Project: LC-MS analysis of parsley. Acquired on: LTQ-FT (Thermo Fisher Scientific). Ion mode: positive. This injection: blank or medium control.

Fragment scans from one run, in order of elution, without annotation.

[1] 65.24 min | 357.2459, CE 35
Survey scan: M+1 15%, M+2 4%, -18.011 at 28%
313.3915: 5, 318.0065: 7, 323.1739: 18, 324.2559: 5, 341.3127: 100

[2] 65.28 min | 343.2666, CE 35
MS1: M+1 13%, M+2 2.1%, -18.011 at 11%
240.2664: 51, 307.2597: 4, 314.3725: 17, 324.6838: 20, 325.4036: 100

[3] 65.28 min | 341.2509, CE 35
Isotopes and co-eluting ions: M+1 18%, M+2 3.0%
247.2407: 4, 323.2599: 100

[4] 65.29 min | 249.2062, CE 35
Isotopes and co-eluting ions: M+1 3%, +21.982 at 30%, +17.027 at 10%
100.8772: 9, 114.8671: 24, 116.9123: 13, 172.9713: 100, 174.9829: 5, 213.1648: 5, 231.1069: 18

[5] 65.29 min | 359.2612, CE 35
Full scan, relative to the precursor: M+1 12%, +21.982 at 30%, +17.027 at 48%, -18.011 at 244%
296.3272: 8, 312.7733: 7, 323.3471: 9, 341.2173: 100

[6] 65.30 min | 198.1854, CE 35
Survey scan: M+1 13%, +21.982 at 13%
68.9886: 52, 71.9514: 20, 80.9753: 54, 82.8986: 100, 93.0216: 34, 94.9884: 59, 96.9895: 94, 99.8877: 35, 107.0100: 39, 110.9104: 49, 114.0186: 36, 120.9011: 55, 128.0221: 28, 163.1813: 23

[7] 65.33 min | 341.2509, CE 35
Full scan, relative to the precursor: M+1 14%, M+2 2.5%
120.9881: 5, 247.2947: 9, 323.3240: 100

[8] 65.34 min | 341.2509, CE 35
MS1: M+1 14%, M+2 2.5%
240.2698: 85, 307.3371: 5, 314.3646: 16, 325.2775: 100

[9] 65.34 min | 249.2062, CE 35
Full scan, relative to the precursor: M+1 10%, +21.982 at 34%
114.8916: 42, 116.9207: 12, 173.0562: 100, 174.9698: 7, 207.9273: 8, 231.1802: 18

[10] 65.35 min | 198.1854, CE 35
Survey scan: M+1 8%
66.9599: 21, 68.9236: 40, 80.9464: 50, 82.9699: 100, 85.9575: 20, 92.9210: 45, 94.9519: 42, 96.9691: 100, 106.9261: 67, 110.9189: 48, 114.0758: 34, 121.0104: 47, 128.0876: 24, 180.1642: 33

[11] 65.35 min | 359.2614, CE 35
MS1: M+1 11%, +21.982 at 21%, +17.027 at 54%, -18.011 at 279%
181.0017: 15, 188.1707: 19, 247.2101: 23, 251.1783: 61, 271.1893: 20, 275.0898: 20, 276.0558: 25, 283.1909: 22, 297.3471: 40, 313.3655: 44, 314.8339: 31, 317.8461: 72, 323.2809: 100, 350.1388: 27

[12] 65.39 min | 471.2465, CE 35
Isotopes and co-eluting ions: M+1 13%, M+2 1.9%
176.9541: 12, 217.9360: 62, 247.9528: 9, 384.3795: 5, 396.0578: 5, 417.2527: 7, 425.2182: 4, 429.4275: 11, 430.1917: 100, 447.5129: 54, 448.1434: 10, 449.4680: 11, 453.1877: 26, 462.3930: 6

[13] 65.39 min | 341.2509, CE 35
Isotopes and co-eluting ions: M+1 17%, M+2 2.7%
240.2308: 73, 325.1955: 100

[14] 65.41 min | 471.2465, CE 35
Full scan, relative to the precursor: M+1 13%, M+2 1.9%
176.9448: 12, 217.9690: 51, 218.9462: 39, 293.3628: 10, 309.0266: 18, 322.2415: 14, 387.3437: 17, 411.1635: 9, 423.1345: 31, 431.2480: 99, 444.4890: 20, 454.4176: 100, 455.3026: 15, 456.9250: 16

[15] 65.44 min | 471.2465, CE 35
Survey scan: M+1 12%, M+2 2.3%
217.9733: 49, 412.2545: 5, 425.1833: 8, 430.1943: 100, 447.3860: 12, 452.3999: 5, 453.5108: 11

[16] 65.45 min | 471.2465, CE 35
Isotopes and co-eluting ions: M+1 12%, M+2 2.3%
217.9703: 43, 219.0661: 34, 243.9702: 10, 287.1130: 16, 352.0685: 12, 369.2806: 10, 399.4318: 11, 412.9057: 16, 426.0153: 38, 427.0272: 16, 430.1948: 22, 431.1706: 100, 449.0168: 29, 454.3760: 31

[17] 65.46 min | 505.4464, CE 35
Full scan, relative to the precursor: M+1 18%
174.9080: 37, 196.9915: 18, 232.9112: 19, 279.0305: 15, 313.1533: 99, 421.2641: 27, 448.0444: 27, 459.1240: 33, 461.1107: 23, 463.3988: 26, 468.7587: 19, 485.8933: 27, 487.5446: 100, 488.2668: 51

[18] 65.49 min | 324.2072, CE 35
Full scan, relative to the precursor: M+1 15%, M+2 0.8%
212.0620: 4, 268.1546: 100

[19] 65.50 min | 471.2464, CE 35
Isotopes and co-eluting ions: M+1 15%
176.9517: 7, 218.0190: 79, 234.0437: 6, 272.2815: 5, 308.1562: 5, 326.1483: 4, 415.2068: 7, 425.2363: 8, 430.2647: 100, 447.8484: 34, 451.3258: 8, 453.4068: 10, 454.4726: 8

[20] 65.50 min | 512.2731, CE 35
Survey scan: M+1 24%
225.9635: 26, 231.2784: 21, 275.3290: 26, 294.3491: 21, 311.2649: 26, 426.1561: 20, 427.3008: 33, 438.2914: 39, 460.2002: 25, 468.0428: 25, 480.4503: 26, 493.3473: 51, 494.1664: 100, 494.9432: 28

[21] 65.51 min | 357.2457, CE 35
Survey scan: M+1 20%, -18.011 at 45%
310.7741: 5, 321.3176: 9, 339.2820: 100

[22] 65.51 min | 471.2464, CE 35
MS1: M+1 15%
217.9391: 15, 218.9337: 14, 248.7959: 9, 263.1341: 6, 282.7428: 12, 409.2325: 19, 420.8144: 7, 423.6741: 6, 426.3252: 11, 430.3886: 22, 431.2279: 100, 449.3172: 16, 453.3494: 6, 457.1845: 14

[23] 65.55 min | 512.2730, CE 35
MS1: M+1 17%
212.9954: 26, 220.0865: 19, 260.1882: 16, 384.1830: 26, 455.9180: 16, 470.3737: 67, 477.0623: 60, 483.3733: 97, 494.0822: 79, 494.8871: 28, 503.0130: 100, 503.9756: 54

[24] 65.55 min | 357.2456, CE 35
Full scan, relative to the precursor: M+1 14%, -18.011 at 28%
311.3461: 6, 315.8662: 15, 321.2797: 7, 339.1905: 100

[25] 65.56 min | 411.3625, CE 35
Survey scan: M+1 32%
134.9808: 11, 145.0909: 8, 157.1096: 22, 177.0731: 8, 203.2120: 6, 253.2530: 15, 257.1098: 6, 283.2177: 7, 327.1101: 10, 353.1365: 22, 367.3083: 7, 370.2514: 10, 393.4280: 100, 407.1971: 17

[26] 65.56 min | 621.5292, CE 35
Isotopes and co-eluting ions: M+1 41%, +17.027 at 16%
307.2944: 34, 313.2455: 87, 455.4151: 40, 458.1479: 75, 523.7298: 29, 525.4619: 40, 530.7515: 53, 556.8138: 50, 575.4054: 28, 577.5602: 68, 580.2437: 34, 588.8786: 47, 593.1805: 58, 603.4523: 100

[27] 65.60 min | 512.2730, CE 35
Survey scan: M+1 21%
267.8940: 23, 278.0607: 28, 320.0211: 27, 335.0042: 25, 384.1021: 25, 409.1758: 56, 413.4327: 23, 424.1990: 27, 433.3428: 60, 466.4413: 44, 470.6757: 48, 471.3843: 33, 494.3087: 100, 510.6675: 23

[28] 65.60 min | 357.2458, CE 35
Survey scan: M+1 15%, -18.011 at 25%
315.8893: 11, 321.2017: 6, 339.3122: 100

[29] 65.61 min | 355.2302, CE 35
313.7870: 100, 331.1151: 10, 331.7729: 15, 337.2993: 81

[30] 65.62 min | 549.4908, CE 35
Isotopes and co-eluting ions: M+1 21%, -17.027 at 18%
220.1908: 10, 255.0933: 10, 309.3204: 16, 311.3536: 17, 313.1585: 34, 321.3429: 10, 329.0953: 10, 391.1666: 16, 432.9178: 12, 503.2265: 17, 508.2462: 10, 517.8305: 13, 519.8707: 17, 531.1285: 100
